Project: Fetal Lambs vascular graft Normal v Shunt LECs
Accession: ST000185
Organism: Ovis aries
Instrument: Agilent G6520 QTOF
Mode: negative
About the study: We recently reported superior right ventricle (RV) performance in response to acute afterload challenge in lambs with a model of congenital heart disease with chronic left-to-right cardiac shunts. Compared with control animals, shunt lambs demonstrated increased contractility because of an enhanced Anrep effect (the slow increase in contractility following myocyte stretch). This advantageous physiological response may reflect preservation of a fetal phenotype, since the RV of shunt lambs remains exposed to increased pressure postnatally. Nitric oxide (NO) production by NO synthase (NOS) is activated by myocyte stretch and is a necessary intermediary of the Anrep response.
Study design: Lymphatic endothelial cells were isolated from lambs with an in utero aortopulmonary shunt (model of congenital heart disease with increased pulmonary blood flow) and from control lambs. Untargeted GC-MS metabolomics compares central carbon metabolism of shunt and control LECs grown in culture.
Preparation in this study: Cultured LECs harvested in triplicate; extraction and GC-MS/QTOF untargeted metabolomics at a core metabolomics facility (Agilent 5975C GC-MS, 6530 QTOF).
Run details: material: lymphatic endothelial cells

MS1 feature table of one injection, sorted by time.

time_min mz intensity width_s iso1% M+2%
17.59 746.672 1.6e3 41 - -
17.59 316.875 1.4e3 18 - -
17.61 844.632 1.5e3 19 - -
17.63 158.927 3.1e3 44 - -
17.63 436.834 2.4e3 32 - -
17.63 806.677 2.3e3 41 - -
17.63 626.714 1.9e3 61 - -
17.63 940.635 1.6e3 44 - -
17.63 918.643 1.4e3 36 - -
17.63 530.745 1.4e3 26 - -
17.64 412.867 4.4e3 25 - -
17.64 760.661 2.1e3 58 - -
17.64 292.920 1.8e3 51 - -
17.64 790.690 1.3e3 29 - -
17.66 332.875 3.5e3 49 - -
17.66 942.613 1.4e3 30 - -
17.68 572.765 3.1e3 59 - -
17.68 804.701 3.0e3 53 - -
17.68 490.783 2.7e3 41 - -
17.68 207.066 1.7e3 8 - -
17.68 604.741 1.6e3 48 - -
17.68 506.763 1.5e3 54 - -
17.68 212.899 1.3e3 21 - -
17.69 550.791 2.3e3 49 - -
17.69 836.650 1.7e3 41 - -
17.69 508.759 1.4e3 56 - -
17.69 762.653 1.2e3 52 - -
17.71 312.863 2.5e3 6 - -
17.73 686.724 2.2e3 14 - -
17.73 640.704 2.1e3 36 - -
17.73 566.784 1.8e3 46 - -
17.73 956.606 1.4e3 43 - -
17.74 700.717 4.3e3 42 - -
17.74 708.695 2.7e3 9 - -
17.74 470.802 1.8e3 10 - -
17.74 822.661 1.7e3 37 - -
17.74 702.712 1.4e3 43 - -
17.74 526.747 1.3e3 16 - -
17.74 628.723 1.3e3 15 - -
17.76 991.697 1.3e3 10 - -
17.78 468.812 2.0e3 14 - -
17.78 991.686 1.6e3 11 - -
17.81 218.929 1.4e3 12 - -
17.81 416.814 1.3e3 6 - -
17.83 194.878 1.3e3 5 - -
17.86 192.995 2.5e3 17 - -
17.86 168.836 1.5e3 93 - -
17.88 248.972 4.5e3 27 - -
17.89 77.040 3.4e3 9 - -
17.89 178.883 3.0e3 4 - -
17.89 196.926 1.8e3 7 - -
17.89 649.100 1.7e3 9 - -
17.89 460.028 1.3e3 6 - -
17.91 289.067 3.7e3 6 - -
17.91 271.057 2.9e3 6 - -
17.91 247.057 1.8e3 4 - -
17.91 482.006 1.7e3 9 - -
17.91 305.068 1.7e3 8 - -
17.91 633.126 1.7e3 8 - -
17.91 416.807 1.6e3 18 - -
17.91 476.812 1.5e3 18 - -
17.91 497.983 1.4e3 6 - -
17.94 400.005 1.8e3 8 - -
17.94 396.830 1.7e3 43 - -
17.94 384.033 1.6e3 7 - -
17.94 410.823 1.2e3 14 - -
17.96 384.029 1.7e3 10 - -
17.98 414.807 1.8e3 11 21 -
17.98 292.845 1.6e3 21 - -
17.98 158.942 1.5e3 13 - -
17.98 194.883 1.4e3 17 - -
17.98 298.856 1.2e3 17 - -
17.99 196.909 2.8e3 14 - -
17.99 278.849 2.1e3 54 - -
17.99 252.899 1.9e3 15 - -
17.99 214.938 1.4e3 51 - -
18.01 236.873 3.4e3 56 - -
18.01 400.793 1.7e3 52 - -
18.01 171.138 1.5e3 82 - -
18.01 180.930 1.3e3 16 - -
18.04 188.939 2.6e3 9 - -
18.04 171.136 1.7e3 12 - -
18.04 192.889 1.4e3 11 - -
18.08 168.834 1.3e3 21 - -
18.11 173.009 3.0e3 10 - -
18.11 207.068 2.1e3 6 - -
18.11 176.982 1.4e3 14 - -
18.11 386.886 1.3e3 11 - -
18.13 173.007 2.9e3 14 - -
18.13 250.957 2.9e3 13 - -
18.13 87.009 2.6e3 10 - -
18.13 169.004 2.0e3 11 - -
18.13 408.864 1.6e3 11 - -
18.13 354.948 1.6e3 13 - -
18.13 196.036 1.4e3 9 - -
18.13 219.020 1.3e3 12 - -
18.13 364.904 1.3e3 13 - -
18.14 310.976 3.9e3 14 - -
18.14 332.959 2.6e3 12 - -
18.14 147.030 2.4e3 11 - -
18.14 370.915 1.9e3 13 - -
18.14 412.815 1.9e3 64 - -
18.14 405.027 1.8e3 10 - -
18.14 85.030 1.8e3 10 - -
18.14 414.811 1.6e3 10 - -
18.14 316.995 1.4e3 12 - -
18.14 400.798 1.2e3 10 - -
18.14 256.974 1.2e3 10 - -
18.16 212.999 4.1e3 12 - -
18.16 348.932 3.5e3 14 12 -
18.16 266.930 1.8e3 10 - -
18.16 134.036 1.4e3 11 - -
18.18 248.971 2.6e3 132 - -
18.18 424.841 1.3e3 19 - -
18.18 468.892 1.3e3 12 - -
18.24 276.867 1.7e3 9 - -
18.26 398.801 1.4e3 34 - -
18.29 158.943 1.5e3 6 - -
18.33 207.065 2.4e3 34 - -
18.33 179.015 2.2e3 21 - -
18.34 232.906 1.6e3 7 - -
18.34 780.027 1.3e3 77 - -
18.36 263.034 3.0e3 54 - -
18.39 326.850 1.8e3 32 - -
18.43 616.980 2.3e3 11 28 -
18.43 252.900 2.0e3 20 - -
18.43 452.092 2.0e3 11 - -
18.43 402.992 1.8e3 11 - -
18.43 742.066 1.8e3 12 34 -
18.43 416.805 1.6e3 20 - -
18.43 398.810 1.3e3 13 - -
18.44 192.993 2.5e3 31 - -
18.44 638.965 1.9e3 11 33 20
18.44 198.917 1.9e3 30 - -
18.44 232.908 1.5e3 10 - -
18.44 622.990 1.3e3 9 - -
18.46 601.007 3.0e3 11 - -
18.48 180.929 1.4e3 11 - -
18.53 254.898 2.5e3 205 20 -
18.53 132.936 2.1e3 311 - -
18.53 192.886 1.5e3 15 - -
18.53 342.826 1.4e3 43 - -
18.53 244.908 1.3e3 12 - -
18.54 207.066 2.3e3 41 - -
18.54 685.198 1.4e3 15 44 34
18.56 184.984 1.3e3 16 - -
18.58 232.906 1.7e3 9 - -
18.58 176.983 1.5e3 66 - -
18.59 260.883 2.1e3 102 - -
18.59 276.861 1.9e3 14 - -
18.61 414.806 1.9e3 35 - -
18.63 129.019 2.4e3 11 - -
18.63 192.998 2.2e3 11 - -
18.64 194.880 1.4e3 44 - -
18.64 384.811 1.4e3 59 - -
18.66 232.909 1.6e3 6 - -
18.68 192.891 1.3e3 10 - -
18.69 402.008 3.0e3 11 - -
18.69 706.988 1.3e3 9 - -
18.69 114.926 1.3e3 66 - -
18.71 116.072 1.7e3 128 - -
18.71 262.874 1.6e3 60 - -
18.71 866.005 1.5e3 202 36 -
18.73 158.942 1.5e3 32 - -
18.76 192.887 1.8e3 23 - -
18.76 410.831 1.4e3 19 - -
18.81 416.808 1.7e3 56 22 77
18.83 414.810 2.0e3 84 - -
18.83 232.909 1.7e3 13 - -
18.86 276.865 1.8e3 33 - -
18.86 194.878 1.6e3 9 - -
18.88 240.889 2.1e3 111 - -
18.88 278.853 1.6e3 11 - -
18.89 198.917 2.0e3 11 - -
18.91 244.905 1.4e3 57 - -
18.91 352.850 1.3e3 21 - -
18.93 403.996 1.5e3 11 - -
18.93 214.937 1.3e3 48 - -
18.94 424.974 2.6e3 11 - -
18.98 440.949 1.5e3 12 - -
18.98 180.931 1.5e3 46 - -
18.99 192.994 2.4e3 7 - -
18.99 323.021 1.3e3 12 - -
19.06 463.976 4.3e3 11 - -
19.06 346.054 3.3e3 11 - -
19.06 440.039 2.3e3 11 - -
19.06 179.013 2.2e3 45 - -
19.06 134.047 2.0e3 13 - -
19.06 469.985 1.7e3 10 - -
19.08 545.978 2.8e3 11 16 -
19.08 463.020 2.1e3 13 - -
19.08 583.935 1.6e3 8 - -
19.08 567.963 1.4e3 11 - -
19.08 478.994 1.3e3 12 - -
19.08 400.798 1.2e3 23 - -
19.09 158.939 1.6e3 35 - -
19.09 561.950 1.5e3 7 - -
19.09 166.022 1.3e3 57 - -
19.11 485.959 2.1e3 10 - -
19.11 232.914 1.6e3 21 - -
